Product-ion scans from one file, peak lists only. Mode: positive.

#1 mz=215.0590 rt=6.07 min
204.9320		16,
201.0430		100,
200.9510		12,
187.0280		8,
186.9300		9,
184.9130		6,
183.0330		32,
182.9420		10,
182.9030		16,
176.9390		11,
168.9260		9,
165.0220		6,
158.9280		23,
84.9596		27

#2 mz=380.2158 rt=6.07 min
371.2300		15,
353.1790		16,
260.1960		26,
240.1380		29,
225.1240		26,
215.1380		28,
197.1280		98,
132.1020		15,
129.1020		100,
102.0550		15,
101.0710		32,
86.0963		86,
84.0809		30,
84.0444		40

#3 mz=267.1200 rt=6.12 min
267.1190		100,
223.1970		5,
222.9710		4,
221.1830		30,
209.0790		25,
196.9030		5,
194.1730		27,
179.1040		8,
175.0710		8,
108.1140		3,
95.0603		7,
84.9595		7

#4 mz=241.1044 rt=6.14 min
241.1040		100,
229.0010		43,
227.9380		14,
227.0180		37,
226.9660		6,
226.9170		8,
224.9260		7,
213.0430		15,
211.0280		10,
209.0790		14,
209.0120		6,
201.9230		19,
183.9120		43,
84.9590		9

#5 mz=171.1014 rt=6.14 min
171.0990		25,
158.0170		15,
157.0180		100,
155.0020		6,
143.0020		6,
128.9860		11,
114.9710		7,
111.0810		4,
110.9570		8,
108.9410		7,
89.0709		9,
88.9527		6,
78.9501		5,
72.0444		6

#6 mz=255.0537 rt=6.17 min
245.0700		27,
241.0010		41,
240.9340		86,
237.0070		33,
227.0630		83,
227.0170		21,
225.0430		28,
223.0630		25,
222.9910		29,
212.9440		14,
209.0490		21,
209.0100		17,
84.9597		100,
56.9648		35

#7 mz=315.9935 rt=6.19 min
315.9940		49,
297.9830		56,
272.0020		27,
269.9880		100,
253.9950		26,
251.9760		30,
243.9730		45,
226.0000		22,
215.2510		20,
199.9840		68,
199.0650		79,
198.0580		41,
154.0680		86,
152.0530		85

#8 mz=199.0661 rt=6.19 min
199.0660		100,
184.9700		7,
168.9740		2,
154.0680		59,
153.0570		6,
152.9690		5,
152.0500		1,
134.9590		2,
120.0550		2,
106.9630		3,
104.9480		2,
100.0760		2,
74.0963		4

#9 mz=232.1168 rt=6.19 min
232.1170		100,
219.9360		6,
219.0280		10,
217.9550		20,
215.1160		14,
213.9580		9,
201.9240		18,
201.0430		8,
200.1080		10,
199.9430		13,
183.9120		46,
168.9270		6,
158.9280		7,
84.9594		8

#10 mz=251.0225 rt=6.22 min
237.0060		82,
232.9290		6,
222.9880		2,
218.9950		21,
206.9790		26,
205.0810		3,
202.9820		3,
188.9690		12,
173.0080		2,
139.0390		2,
102.9700		8,
98.9849		4,
84.9596		100,
56.9653		2

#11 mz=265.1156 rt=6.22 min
251.0080		10,
237.9090		19,
232.9280		58,
220.9940		24,
214.9160		16,
202.9830		14,
190.9840		10,
186.9230		11,
158.9980		16,
158.9270		15,
152.0310		100,
144.9790		13,
98.9748		15,
84.9598		23

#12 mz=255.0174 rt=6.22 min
245.0680		14,
240.9970		20,
240.9420		62,
237.0070		81,
227.0630		42,
227.0210		21,
225.0460		18,
222.9910		20,
218.9960		18,
209.0120		24,
208.9740		14,
191.0010		16,
84.9596		100,
56.9650		28

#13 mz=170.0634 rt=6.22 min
170.0620		56,
157.0180		100,
153.0610		43,
152.0520		10,
143.0010		8,
128.9860		16,
110.9570		16,
109.9600		37,
108.9580		11,
108.9410		14,
107.9440		25,
106.9430		13,
93.9356		7,
88.9522		10

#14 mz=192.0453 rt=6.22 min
192.0450		89,
181.9880		10,
177.9560		91,
163.9770		65,
159.9460		18,
145.9670		100,
144.9590		13,
132.9580		11,
127.9560		38,
105.9350		15,
102.9480		16,
90.9479		13,
83.9296		18,
67.9349		9

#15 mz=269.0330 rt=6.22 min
255.0140		12,
251.7380		12,
241.0020		43,
240.9100		27,
237.0060		86,
222.9890		40,
222.8980		31,
209.0110		15,
179.0010		12,
139.1240		12,
139.0730		21,
84.9597		100,
56.9649		27,
50.0419		10

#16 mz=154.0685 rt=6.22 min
154.0690		100,
141.0130		9,
140.9400		6,
136.0490		3,
122.9290		5,
121.0880		3,
113.0190		16,
108.9590		2,
108.0800		7,
106.9430		2,
102.9480		2,
90.9482		3,
90.9032		7,
71.9518		2

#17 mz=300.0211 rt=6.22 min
290.0360		37,
286.0250		30,
285.8610		51,
284.0340		53,
282.0610		48,
272.0270		100,
254.0170		37,
249.8730		26,
238.0380		52,
228.0370		32,
95.9690		25,
84.9599		95,
68.0387		23,
56.9653		39

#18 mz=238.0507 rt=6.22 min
224.0640		40,
220.0400		100,
208.0700		14,
194.0600		17,
190.0850		12,
176.0510		27,
154.0680		9,
150.0350		23,
84.9593		15,
82.9977		4,
73.0462		5

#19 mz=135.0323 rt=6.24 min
104.9480		5,
102.9720		4,
84.9597		100

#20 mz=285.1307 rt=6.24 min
256.8820		89,
242.9280		49,
238.8730		63,
84.9592		100,
80.9479		30

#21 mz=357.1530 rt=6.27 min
357.1530		100,
312.1330		1,
220.9340		2,
199.0640		2,
187.0840		1,
165.0640		1,
158.9620		1,
90.9764		3

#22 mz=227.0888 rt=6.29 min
227.0870		100,
213.0410		6,
212.9450		56,
203.9380		11,
186.9360		7,
185.9280		6,
183.9110		10,
182.9930		6,
168.9260		8,
167.0690		8,
158.9640		13,
102.9700		6,
90.9767		59,
84.9596		68

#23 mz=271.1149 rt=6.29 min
271.1110		100,
256.9020		38,
243.0570		14,
230.9110		11,
228.9110		23,
216.8880		18,
203.8830		20,
201.9130		12,
200.9160		35,
197.0770		51,
182.9080		16,
123.0410		29,
84.9598		59,
83.0102		13

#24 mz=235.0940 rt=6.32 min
235.0920		100,
221.0730		7,
221.0300		9,
220.9870		8,
220.9060		20,
207.0530		14,
206.9770		7,
203.0580		8,
202.8960		9,
189.0440		11,
188.9680		10,
174.9030		11,
163.0290		7,
84.9597		21

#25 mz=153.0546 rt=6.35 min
135.1170		14,
125.0590		14,
125.0380		15,
111.0430		9,
111.0230		22,
109.1010		15,
107.0860		10,
106.9640		19,
104.9480		18,
97.0648		18,
93.0698		8,
93.0333		13,
88.9525		62,
84.9596		100

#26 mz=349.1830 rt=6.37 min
349.3830		1,
349.3390		1,
349.1820		100,
348.9790		1

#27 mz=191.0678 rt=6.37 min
191.0680		100,
177.9570		7,
176.9800		2,
172.9860		2,
163.9780		4,
163.0290		3,
162.9680		3,
159.9460		2,
145.9650		6,
145.0170		2,
144.9580		3,
138.0310		2,
127.9560		3,
84.9593		4

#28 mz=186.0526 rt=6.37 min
186.0520		100,
172.9890		4,
171.9940		9,
141.1100		6,
119.9490		6,
108.9600		5,
107.9500		8,
102.9470		6,
90.9487		7,
89.9395		7,
72.9369		8,
71.9290		5,
55.9348		3

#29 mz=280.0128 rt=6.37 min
266.9110		22,
266.0340		80,
265.9440		17,
262.1760		16,
248.8980		62,
248.0210		100,
238.0400		50,
237.9090		25,
235.8940		22,
230.0130		24,
221.0200		21,
220.0290		51,
174.8990		25,
84.9597		79

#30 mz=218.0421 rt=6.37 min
218.0410		100,
205.0120		74,
204.0180		26,
190.9960		12,
187.0010		10,
186.0520		11,
186.0070		13,
183.9130		23,
175.0020		13,
158.0130		11,
143.0110		20,
100.0840		12,
84.9593		45,
72.9373		9

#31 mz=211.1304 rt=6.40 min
211.1310		100,
196.9710		1,
196.9200		1,
193.0850		1,
179.0680		1,
123.0420		2,
84.9597		1,
80.9478		1,
62.9818		1

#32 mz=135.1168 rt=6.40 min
84.9597		100,
65.0912		3

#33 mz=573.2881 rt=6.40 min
485.2740		19,
414.7090		18,
247.1270		17,
245.0770		79,
229.1180		100,
217.0820		60,
201.0870		52,
183.1130		64,
173.0920		26,
129.1020		61,
118.0860		61,
102.0550		64,
84.0807		48,
84.0444		39

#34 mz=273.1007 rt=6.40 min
273.1000		100,
263.1170		8,
258.8990		17,
255.0910		12,
245.1060		31,
237.0780		4,
230.9080		5,
227.0960		26,
209.0850		13,
202.9110		13,
187.0640		4,
169.0530		4,
84.9597		10,
56.9650		4

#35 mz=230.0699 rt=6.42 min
216.0550		100,
212.1280		9,
198.0460		10,
190.0750		29,
184.1340		10,
172.0640		19,
170.1170		23,
166.1230		6,
154.0540		4,
142.1250		4,
142.0540		5,
84.9598		8,
83.9756		20,
56.9654		9

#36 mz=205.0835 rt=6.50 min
205.0830		38,
191.9710		16,
190.9960		100,
187.0010		10,
178.0870		10,
177.9570		18,
176.9810		7,
175.0020		5,
172.9860		16,
163.9770		7,
159.0920		10,
145.9660		13,
132.0800		28,
84.9597		9

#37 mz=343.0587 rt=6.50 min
325.0460		8,
315.0640		100,
297.0530		47,
287.0680		15,
269.0580		52,
252.0310		4,
241.0650		4,
186.0220		5,
173.9860		6,
157.9910		4,
155.9740		24,
139.9800		5,
99.9483		5,
86.0966		4

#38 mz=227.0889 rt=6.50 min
227.0900		13,
212.9460		69,
203.9400		8,
199.0640		12,
199.0220		10,
186.9360		8,
185.9290		8,
183.9130		11,
168.9260		12,
158.9650		19,
102.9700		9,
90.9767		84,
84.9597		100,
56.9649		8

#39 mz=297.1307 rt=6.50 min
297.1310		50,
285.0490		11,
283.1110		16,
283.0310		100,
281.0510		65,
269.0590		11,
266.9950		28,
265.1150		18,
265.0190		27,
255.1190		9,
237.1090		9,
225.0420		13,
91.0573		8,
73.0467		16

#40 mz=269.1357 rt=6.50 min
251.0270		4,
241.0030		8,
240.9090		7,
222.9920		9,
222.9000		8,
211.0950		6,
181.0830		100,
159.0140		4,
139.0730		7,
138.0650		4,
134.8450		4,
123.0420		50,
84.9600		12,
56.9650		6

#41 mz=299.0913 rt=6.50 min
299.0940		100,
289.1050		4,
285.0220		2,
283.0350		4,
281.0830		35,
271.0970		35,
253.0850		8,
235.0760		2,
224.0820		2,
206.0700		9,
188.0580		4,
170.0480		4,
140.0020		7,
121.9920		3

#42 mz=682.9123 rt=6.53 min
612.1980		29,
526.2100		77,
462.8090		21,
455.1710		32,
450.0760		18,
411.1780		51,
410.0790		56,
383.9970		19,
340.1460		32,
338.0910		18,
296.1590		100,
225.1220		49,
86.1121		17

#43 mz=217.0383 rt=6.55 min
207.0550		21,
203.0160		100,
199.0240		15,
189.0450		33,
189.0130		29,
185.0060		43,
171.0360		19,
161.0490		17,
154.9940		11,
99.0804		62,
84.9598		73,
80.9476		14,
70.9576		11,
56.9646		17

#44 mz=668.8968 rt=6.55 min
602.7590		6,
588.7450		6,
553.7250		9,
553.2220		25,
539.2250		10,
346.0870		14,
231.0610		16,
203.0650		9,
185.0550		16,
111.0740		10,
110.0710		100,
88.0389		10,
86.0959		12,
72.0807		25

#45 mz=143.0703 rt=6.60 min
133.9410		87,
108.0800		87,
98.9593		95,
72.0025		100,
55.0544		97

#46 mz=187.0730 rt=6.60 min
187.0720		100,
175.0010		3,
172.9900		23,
159.9840		5,
159.0120		3,
144.9960		7,
140.9400		5,
131.9520		3,
130.9810		4,
122.9290		6,
116.9660		7,
108.9580		4,
106.9430		3,
80.9453		6

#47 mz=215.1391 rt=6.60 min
204.9360		45,
201.0440		41,
200.9460		39,
186.9270		27,
182.9400		39,
182.9010		48,
176.9370		37,
168.9240		36,
158.9270		84,
155.1070		57,
154.1220		24,
95.0848		24,
88.0206		28,
84.9597		100

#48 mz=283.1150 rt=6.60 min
268.9810		28,
268.9190		14,
255.8830		12,
217.2370		14,
209.0780		100,
84.9593		30

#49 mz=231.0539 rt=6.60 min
231.0540		8,
217.0380		100,
212.9450		6,
203.0200		16,
199.0260		22,
192.9110		10,
186.0930		5,
185.0120		24,
174.9010		11,
167.0020		6,
141.0230		8,
120.0810		11,
84.9599		24,
56.9650		6

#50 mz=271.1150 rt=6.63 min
271.1140		100,
260.9350		5,
257.9040		6,
256.9030		15,
230.9110		4,
229.9070		5,
229.0330		4,
228.9120		8,
200.9160		11,
197.0790		57,
137.0580		12,
125.0210		13,
123.0410		19,
84.9596		19

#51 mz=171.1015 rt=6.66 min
171.0990		14,
158.0170		17,
157.0180		100,
155.0020		6,
153.0910		6,
128.9860		9,
125.0960		19,
114.9710		7,
110.9560		10,
108.9410		9,
107.0860		8,
89.0709		8,
88.9527		6,
72.0440		5

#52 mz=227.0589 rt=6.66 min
227.0550		43,
212.9450		78,
210.9940		7,
209.0470		25,
203.9400		17,
195.1010		11,
183.9120		8,
182.9910		11,
168.9250		13,
159.0130		9,
158.9640		22,
102.9700		11,
90.9765		85,
84.9597		100

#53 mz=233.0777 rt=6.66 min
233.0770		97,
219.0230		86,
205.0100		46,
201.0470		100,
191.0580		26,
189.0160		29,
187.0020		14,
186.9240		12,
175.0020		15,
173.0480		73,
171.0070		11,
158.9280		24,
155.0380		22,
84.9599		35

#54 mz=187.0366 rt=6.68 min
175.0010		14,
173.0480		13,
172.9900		100,
159.9850		28,
144.9970		31,
144.9600		12,
140.9390		25,
131.9530		17,
130.9810		15,
122.9290		23,
116.9660		29,
108.9590		16,
98.9550		11,
80.9454		30

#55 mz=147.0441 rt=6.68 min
147.0440		100,
91.0544		24

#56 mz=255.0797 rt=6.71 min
240.9390		4,
209.0920		100,
165.1020		35,
84.9596		4

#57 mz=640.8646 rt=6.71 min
357.8500		55,
302.5600		100,
215.3920		74,
202.8760		46,
98.6201		49,
78.5004		54,
71.5937		54

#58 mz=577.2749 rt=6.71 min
559.7580		10,
559.2520		21,
509.7220		21,
470.2250		12,
219.1340		91,
201.1240		15,
173.1280		17,
140.0700		10,
129.1020		47,
120.0810		100,
118.0860		35,
102.0550		19,
84.0807		42,
84.0443		15

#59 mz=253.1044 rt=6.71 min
253.1020		100,
238.9890		3,
238.9440		14,
224.9310		5,
210.9490		3,
209.0460		3,
208.9780		4,
206.9250		3,
195.0980		4,
193.0840		16,
179.0680		3,
163.0710		3,
98.9826		3,
84.9598		20

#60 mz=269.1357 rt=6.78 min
269.1370		100,
241.0010		4,
240.9110		6,
237.0790		3,
222.9910		3,
222.9020		7,
212.2550		3,
181.1170		5,
181.0840		78,
177.9690		3,
139.0740		7,
123.0420		43,
84.9598		10,
56.9653		3
